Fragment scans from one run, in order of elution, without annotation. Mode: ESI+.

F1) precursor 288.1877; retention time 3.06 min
# Ion m/z, I(rel)
101.0615, 10
110.0622, 8
128.0736, 100
129.0775, 10
156.0695, 19
174.0810, 9
199.0697, 6
217.0798, 31
218.0811, 5
235.0918, 27

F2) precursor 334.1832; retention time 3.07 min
# Ion m/z, I(rel)
86.0982, 9
105.0358, 23
106.0398, 3
128.1103, 3
149.0632, 100
150.0661, 10
158.0639, 4
173.1319, 18
175.0908, 8
221.0969, 3

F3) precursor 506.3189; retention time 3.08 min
# Ion m/z, I(rel)
164.1103, 28
196.1384, 27
212.1325, 52
230.1437, 100
248.1541, 25
277.1975, 54
307.2086, 25
325.2196, 44
408.2597, 20
422.2758, 31

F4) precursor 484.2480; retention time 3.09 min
# Ion m/z, I(rel)
172.1011, 1
368.2659, 3
386.2773, 22
387.2806, 7
404.2903, 7
405.2925, 2
481.2726, 100
482.2763, 34
484.2480, 9

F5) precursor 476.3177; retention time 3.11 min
# Ion m/z, I(rel)
89.0622, 81
120.0846, 7
130.0681, 7
133.0889, 100
177.1160, 35
184.0801, 25
221.1423, 7
229.1022, 33
391.1754, 9
459.2906, 14

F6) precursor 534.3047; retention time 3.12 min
# Ion m/z, I(rel)
70.0679, 6
86.0984, 5
116.0732, 8
181.1014, 6
209.0966, 6
211.1490, 4
213.1281, 100
214.1310, 12
326.2159, 5
435.3102, 11

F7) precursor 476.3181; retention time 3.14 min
# Ion m/z, I(rel)
89.0631, 16
130.0686, 13
133.0898, 13
156.0851, 7
183.0961, 25
184.0801, 90
185.0822, 9
188.0755, 10
229.1025, 100
230.1060, 19

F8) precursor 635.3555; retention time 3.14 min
# Ion m/z, I(rel)
70.0682, 5
86.0991, 4
211.1488, 4
217.1236, 34
218.1267, 4
296.1686, 7
314.1787, 100
315.1814, 16
391.2423, 5
419.2392, 6

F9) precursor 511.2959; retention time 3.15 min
# Ion m/z, I(rel)
128.1087, 4
145.1377, 4
199.1477, 3
213.1288, 4
413.3263, 100
414.3275, 32
415.3339, 7
431.3373, 29
432.3400, 8
511.2977, 33

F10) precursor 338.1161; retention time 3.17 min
# Ion m/z, I(rel)
105.0352, 34
134.0985, 26
151.0098, 17
214.0324, 16
217.1143, 43
220.1177, 19
226.1195, 27
306.1537, 18
320.2089, 19
338.1171, 100

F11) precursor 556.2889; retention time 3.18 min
# Ion m/z, I(rel)
89.0620, 3
133.0886, 5
213.1285, 10
235.1089, 3
316.1712, 3
362.1772, 3
459.2329, 21
460.2341, 6
543.3201, 3
556.2878, 100

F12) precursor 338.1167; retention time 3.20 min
# Ion m/z, I(rel)
70.0672, 21
116.0687, 17
209.1346, 23
226.1208, 32
240.1207, 25
249.1242, 21
260.1442, 25
285.0722, 24
324.1274, 20
338.1166, 100

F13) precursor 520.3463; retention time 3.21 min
# Ion m/z, I(rel)
87.0467, 5
89.0625, 73
131.0753, 4
133.0892, 100
134.0928, 8
177.1166, 45
178.1201, 4
221.1441, 8
503.3194, 17
504.3228, 5

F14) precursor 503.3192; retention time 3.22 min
# Ion m/z, I(rel)
87.0451, 4
89.0625, 76
133.0896, 100
134.0921, 6
149.0647, 3
175.0955, 4
177.1166, 24
178.1215, 3
221.1417, 3
229.1138, 3

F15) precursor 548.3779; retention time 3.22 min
# Ion m/z, I(rel)
89.0626, 9
133.0895, 26
177.1162, 17
213.1292, 15
233.0843, 12
234.0882, 4
337.1123, 100
338.1176, 19
503.3187, 12
548.3790, 10

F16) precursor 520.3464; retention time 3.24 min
# Ion m/z, I(rel)
89.0627, 70
103.0419, 13
133.0891, 100
134.0922, 7
177.1165, 22
221.1440, 9
416.2057, 8
421.2952, 7
503.3241, 12
504.3288, 5

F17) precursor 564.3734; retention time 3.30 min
# Ion m/z, I(rel)
89.0624, 58
131.0746, 5
133.0891, 100
134.0932, 9
177.1167, 45
221.1444, 11
249.1190, 5
547.3477, 26
548.3499, 7
564.3754, 5

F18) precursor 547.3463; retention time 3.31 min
# Ion m/z, I(rel)
87.0470, 7
89.0622, 82
133.0894, 100
134.0939, 6
177.1163, 32
213.1297, 9
227.1070, 6
233.0834, 8
337.1129, 72
338.1175, 17

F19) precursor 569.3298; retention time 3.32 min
# Ion m/z, I(rel)
70.0683, 1
116.0730, 1
146.0667, 1
213.1289, 19
214.1327, 2
217.1057, 2
245.1013, 3
249.1179, 1
323.2046, 1
569.3297, 100

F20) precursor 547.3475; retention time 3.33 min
# Ion m/z, I(rel)
89.0626, 27
126.0265, 5
133.0888, 32
177.1151, 7
213.1296, 9
233.0818, 10
319.1140, 5
333.2317, 6
337.1141, 100
338.1159, 14

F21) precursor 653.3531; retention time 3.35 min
# Ion m/z, I(rel)
213.1296, 1
337.1138, 51
338.1172, 11
339.1199, 1
653.3535, 100

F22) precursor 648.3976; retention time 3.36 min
# Ion m/z, I(rel)
87.0472, 6
89.0624, 16
133.0897, 27
149.0634, 7
155.0739, 12
177.1166, 11
337.1136, 100
338.1170, 14
631.3710, 18
632.3729, 5

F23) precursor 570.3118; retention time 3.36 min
# Ion m/z, I(rel)
70.0684, 4
116.0739, 8
136.0793, 4
146.0674, 7
213.1289, 100
214.1316, 13
217.1063, 8
227.0901, 5
245.1020, 21
323.2044, 10

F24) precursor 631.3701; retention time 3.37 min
# Ion m/z, I(rel)
87.0470, 19
89.0625, 62
99.0476, 31
111.0472, 33
133.0894, 85
155.0747, 40
177.1168, 37
213.1291, 100
305.1252, 18
314.1767, 27

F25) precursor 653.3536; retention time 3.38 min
# Ion m/z, I(rel)
213.1289, 1
337.1135, 91
338.1165, 18
339.1187, 3
653.3532, 100

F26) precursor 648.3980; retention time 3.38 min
# Ion m/z, I(rel)
89.0629, 7
111.0461, 2
133.0892, 10
149.0628, 7
155.0746, 3
177.1168, 4
213.1301, 3
337.1136, 100
338.1171, 16
631.3729, 5

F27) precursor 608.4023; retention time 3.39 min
# Ion m/z, I(rel)
87.0470, 5
89.0623, 52
133.0894, 100
134.0931, 7
177.1168, 45
221.1440, 11
267.1644, 17
591.3748, 24
592.3774, 8
608.4001, 11

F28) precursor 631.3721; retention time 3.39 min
# Ion m/z, I(rel)
89.0625, 11
133.0900, 22
177.1161, 9
213.1290, 67
214.1327, 9
217.1230, 8
314.1788, 21
337.1142, 6
628.3443, 6
629.3326, 100

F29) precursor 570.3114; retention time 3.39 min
# Ion m/z, I(rel)
70.0696, 4
116.0734, 6
146.0657, 4
213.1287, 100
214.1322, 14
217.1052, 11
227.0901, 4
245.1010, 17
246.9880, 3
358.1907, 2

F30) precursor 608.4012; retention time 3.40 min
# Ion m/z, I(rel)
89.0625, 61
133.0892, 100
134.0934, 8
177.1164, 33
221.1443, 9
251.1826, 6
267.1627, 26
591.3733, 15
592.3773, 7
608.4010, 10

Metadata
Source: Homo sapiens
MS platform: maXis
Preparation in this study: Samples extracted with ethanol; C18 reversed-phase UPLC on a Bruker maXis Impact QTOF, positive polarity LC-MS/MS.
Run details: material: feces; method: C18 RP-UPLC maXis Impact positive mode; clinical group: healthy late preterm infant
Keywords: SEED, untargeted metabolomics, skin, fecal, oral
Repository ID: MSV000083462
